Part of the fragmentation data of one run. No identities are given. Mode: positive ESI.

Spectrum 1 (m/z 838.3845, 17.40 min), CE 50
110.071; 1.000
129.101; 0.639
120.080; 0.567
406.141; 0.515

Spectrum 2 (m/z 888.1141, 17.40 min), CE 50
110.071; 1.000
129.102; 0.596
365.707; 0.342
328.774; 0.320
310.750; 0.302
391.050; 0.293
321.065; 0.273
157.068; 0.266

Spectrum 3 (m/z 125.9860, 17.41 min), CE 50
84.960; 1.000
84.009; 0.623
108.045; 0.594
52.996; 0.554

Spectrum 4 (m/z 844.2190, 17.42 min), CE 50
819.969; 1.000

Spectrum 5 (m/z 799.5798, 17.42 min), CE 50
553.322; 1.000

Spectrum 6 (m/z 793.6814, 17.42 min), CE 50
228.429; 1.000
299.945; 0.663
239.417; 0.644

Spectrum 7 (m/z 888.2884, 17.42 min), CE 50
110.071; 1.000
120.081; 0.791
129.101; 0.428
763.246; 0.384
132.155; 0.364

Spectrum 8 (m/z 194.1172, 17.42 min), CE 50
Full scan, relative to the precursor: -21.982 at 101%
135.044; 1.000
194.117; 0.532
107.050; 0.241
58.065; 0.201
160.974; 0.115

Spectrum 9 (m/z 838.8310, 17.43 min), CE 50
110.072; 1.000
129.102; 0.368
120.081; 0.353
136.013; 0.334
436.495; 0.295
212.868; 0.291
236.864; 0.265

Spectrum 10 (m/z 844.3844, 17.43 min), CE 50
654.361; 1.000
623.592; 0.705
723.009; 0.637
616.342; 0.626
484.984; 0.610

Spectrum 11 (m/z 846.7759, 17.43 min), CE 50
591.343; 1.000

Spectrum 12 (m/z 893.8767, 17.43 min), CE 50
831.473; 1.000
846.538; 0.887
767.427; 0.859
705.457; 0.779
478.983; 0.777

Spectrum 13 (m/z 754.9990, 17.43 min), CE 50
131.864; 1.000
95.084; 0.944
108.120; 0.898
391.134; 0.856

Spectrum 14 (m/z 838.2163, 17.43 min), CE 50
110.072; 1.000
132.514; 0.980

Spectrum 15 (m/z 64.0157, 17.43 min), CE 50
61.569; 1.000
45.876; 0.762

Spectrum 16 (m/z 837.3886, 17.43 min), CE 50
110.071; 1.000
227.122; 0.387
319.853; 0.376
165.081; 0.346

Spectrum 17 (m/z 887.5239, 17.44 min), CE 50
110.071; 1.000
575.635; 0.494
248.744; 0.489
387.764; 0.442

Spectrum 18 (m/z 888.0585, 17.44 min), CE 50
110.071; 1.000
584.669; 0.491
853.539; 0.464
284.728; 0.464
579.430; 0.419
219.277; 0.401

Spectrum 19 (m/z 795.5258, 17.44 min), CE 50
84.081; 1.000
110.072; 0.880
587.615; 0.819
251.215; 0.802

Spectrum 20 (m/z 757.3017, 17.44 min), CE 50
654.362; 1.000
757.309; 0.849
716.267; 0.827
689.376; 0.792
553.314; 0.781

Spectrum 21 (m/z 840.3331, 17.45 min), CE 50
731.875; 1.000

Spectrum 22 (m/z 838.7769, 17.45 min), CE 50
110.071; 1.000
129.102; 0.592
566.956; 0.565
410.418; 0.529
153.868; 0.523
655.928; 0.514

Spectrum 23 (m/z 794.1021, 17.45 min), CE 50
2928.372; 1.000
1110.907; 0.943

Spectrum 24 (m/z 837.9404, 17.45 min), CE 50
760.118; 1.000
228.435; 0.931
238.638; 0.925
298.507; 0.870
149.952; 0.816
102.958; 0.791

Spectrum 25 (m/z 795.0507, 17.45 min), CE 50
110.071; 1.000
713.981; 0.984
335.757; 0.935
103.998; 0.893
440.764; 0.892
107.015; 0.877
120.081; 0.799

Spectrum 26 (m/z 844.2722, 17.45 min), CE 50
414.419; 1.000
427.656; 0.814

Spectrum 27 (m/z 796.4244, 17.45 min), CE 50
767.455; 1.000

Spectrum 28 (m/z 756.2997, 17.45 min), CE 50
110.071; 1.000
84.081; 0.634
86.096; 0.556
198.913; 0.300
133.112; 0.276
617.574; 0.274
141.987; 0.270

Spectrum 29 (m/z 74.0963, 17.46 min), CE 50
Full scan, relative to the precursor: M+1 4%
74.096; 1.000
46.065; 0.107

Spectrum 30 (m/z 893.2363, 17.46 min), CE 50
840.174; 1.000
654.358; 0.887

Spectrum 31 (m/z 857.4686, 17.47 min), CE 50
913.700; 1.000
3347.135; 0.860

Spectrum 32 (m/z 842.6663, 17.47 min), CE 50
602.294; 1.000

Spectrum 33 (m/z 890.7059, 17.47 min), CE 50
767.440; 1.000
654.360; 0.717
768.445; 0.466
866.505; 0.431
655.360; 0.405
637.333; 0.389
867.501; 0.356
820.473; 0.339
829.454; 0.316
772.424; 0.302

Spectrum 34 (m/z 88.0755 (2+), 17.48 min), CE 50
88.076; 1.000
70.065; 0.635
43.018; 0.197
71.050; 0.088
102.754; 0.070
172.175; 0.063

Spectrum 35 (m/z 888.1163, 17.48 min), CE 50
110.072; 1.000
129.103; 0.803
124.136; 0.636
609.501; 0.627
795.603; 0.577
392.361; 0.568
139.967; 0.565
715.821; 0.546
166.935; 0.530

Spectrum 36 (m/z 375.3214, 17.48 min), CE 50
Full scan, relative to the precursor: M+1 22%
76.429; 1.000
228.411; 0.932
170.570; 0.889
335.431; 0.876
178.137; 0.872

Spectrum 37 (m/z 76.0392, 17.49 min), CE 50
76.040; 1.000
73.906; 0.525

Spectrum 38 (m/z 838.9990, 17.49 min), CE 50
110.071; 1.000
120.081; 0.976
192.650; 0.875
385.257; 0.775

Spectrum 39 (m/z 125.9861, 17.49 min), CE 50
108.044; 1.000
84.959; 0.679
112.850; 0.525

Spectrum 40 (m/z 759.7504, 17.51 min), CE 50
110.071; 1.000
84.081; 0.812
86.096; 0.719
120.081; 0.421
129.102; 0.344

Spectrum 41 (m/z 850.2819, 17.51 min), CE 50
110.071; 1.000
120.081; 0.149
297.085; 0.119
397.829; 0.113

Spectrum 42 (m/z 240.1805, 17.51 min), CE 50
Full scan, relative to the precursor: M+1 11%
69.923; 1.000
228.417; 0.886
82.124; 0.805
73.588; 0.780

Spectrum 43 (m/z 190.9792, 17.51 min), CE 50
105.963; 1.000
53.818; 0.521
149.953; 0.488
44.258; 0.452
67.846; 0.425
56.164; 0.417
99.637; 0.408
115.345; 0.403
43.204; 0.401

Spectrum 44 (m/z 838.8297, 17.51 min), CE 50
160.951; 1.000
321.175; 0.821
579.446; 0.781
110.072; 0.775
440.169; 0.771
657.571; 0.765
369.430; 0.758
698.451; 0.750
544.724; 0.740
246.165; 0.737

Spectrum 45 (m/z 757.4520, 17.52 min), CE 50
5197.720; 1.000
2943.478; 0.775

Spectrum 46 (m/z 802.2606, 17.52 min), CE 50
110.071; 1.000
86.097; 0.421
84.081; 0.391
120.081; 0.377
153.050; 0.342

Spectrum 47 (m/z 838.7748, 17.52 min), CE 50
228.440; 1.000
228.415; 0.729
147.114; 0.727
813.234; 0.714
449.592; 0.645
406.561; 0.625
350.544; 0.597

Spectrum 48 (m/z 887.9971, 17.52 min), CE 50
94.759; 1.000
161.241; 0.822
479.271; 0.814
192.111; 0.813

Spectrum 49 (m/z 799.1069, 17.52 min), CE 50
2452.336; 1.000
1862.593; 0.751

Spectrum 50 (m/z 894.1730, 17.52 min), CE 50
569.914; 1.000

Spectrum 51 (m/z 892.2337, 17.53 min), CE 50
110.071; 1.000
120.081; 0.266
129.103; 0.241
228.426; 0.134
188.641; 0.108
141.740; 0.096
110.268; 0.095
118.426; 0.090
141.322; 0.084

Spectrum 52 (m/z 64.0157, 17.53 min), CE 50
60.851; 1.000
50.975; 0.708

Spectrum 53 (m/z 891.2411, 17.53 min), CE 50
654.366; 1.000
708.359; 0.976
738.747; 0.937

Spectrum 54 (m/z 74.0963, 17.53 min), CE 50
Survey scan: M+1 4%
74.096; 1.000
46.065; 0.107

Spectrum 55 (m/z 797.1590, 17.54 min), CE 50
654.364; 1.000

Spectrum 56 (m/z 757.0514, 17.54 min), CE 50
564.252; 1.000

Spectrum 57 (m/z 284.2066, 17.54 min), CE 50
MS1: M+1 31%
135.968; 1.000
92.273; 0.991
142.810; 0.991
50.012; 0.975
94.618; 0.973
145.146; 0.917

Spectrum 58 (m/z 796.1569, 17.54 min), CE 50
110.071; 1.000
109.100; 0.432
245.136; 0.382
740.507; 0.381

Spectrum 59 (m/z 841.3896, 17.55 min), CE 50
767.447; 1.000
693.382; 0.891
768.436; 0.715
758.271; 0.668
815.867; 0.620
775.857; 0.609
603.202; 0.593
621.350; 0.546

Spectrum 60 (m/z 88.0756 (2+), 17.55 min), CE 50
88.076; 1.000
70.065; 0.523
43.018; 0.228
43.054; 0.095
71.049; 0.086
168.884; 0.064
114.470; 0.061
69.087; 0.060
100.264; 0.058
49.270; 0.057

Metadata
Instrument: Thermo Orbitrap Exploris 240
Run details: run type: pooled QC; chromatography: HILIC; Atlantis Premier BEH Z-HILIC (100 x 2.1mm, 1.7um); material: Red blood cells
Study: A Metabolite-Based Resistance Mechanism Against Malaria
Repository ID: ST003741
